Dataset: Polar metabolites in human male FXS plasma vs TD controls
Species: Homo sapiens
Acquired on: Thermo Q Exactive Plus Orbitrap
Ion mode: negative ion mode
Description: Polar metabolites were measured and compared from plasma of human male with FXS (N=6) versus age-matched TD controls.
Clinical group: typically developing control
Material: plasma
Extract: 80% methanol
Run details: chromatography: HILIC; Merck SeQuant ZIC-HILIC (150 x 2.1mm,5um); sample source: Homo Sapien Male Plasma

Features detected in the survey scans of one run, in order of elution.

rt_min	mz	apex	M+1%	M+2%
8.13	329.078	8.7e4	-	-
8.13	327.180	7.3e4	-	-
8.13	293.062	7.1e4	-	-
8.13	154.086	7.0e4	-	-
8.13	383.100	4.0e5	14	-
8.15	382.048	7.0e5	11	-
8.15	131.045	5.4e5	-	-
8.15	130.086	4.8e5	-	-
8.15	99.044	2.5e5	-	-
8.15	94.976	2.4e5	-	-
8.15	288.518	2.2e5	21	-
8.15	144.029	1.6e5	-	-
8.15	460.026	1.4e5	42	-
8.15	378.994	1.2e5	-	-
8.15	123.996	1.2e5	-	-
8.15	134.071	9.9e4	-	-
8.15	166.022	9.2e4	-	-
8.15	289.516	8.7e4	-	-
8.16	356.150	8.1e4	-	-
8.18	121.028	7.0e5	-	-
8.18	286.060	6.3e5	9	7
8.18	125.006	6.2e5	-	-
8.18	87.044	5.5e5	-	-
8.18	133.051	5.4e5	-	-
8.18	170.045	4.7e5	-	-
8.18	125.034	4.6e5	-	-
8.18	101.071	4.1e5	-	-
8.18	290.088	3.3e5	-	-
8.18	432.130	3.3e5	15	-
8.18	97.039	2.1e5	-	-
8.18	151.050	2.1e5	-	-
8.18	84.044	2.0e5	-	-
8.18	212.075	1.5e5	-	-
8.18	108.011	1.3e5	-	-
8.18	382.104	1.1e5	-	-
8.18	459.170	1.1e5	27	-
8.18	253.083	1.0e5	-	-
8.18	95.009	8.9e4	-	-
8.18	436.113	8.1e4	17	-
8.18	454.093	7.1e4	-	-
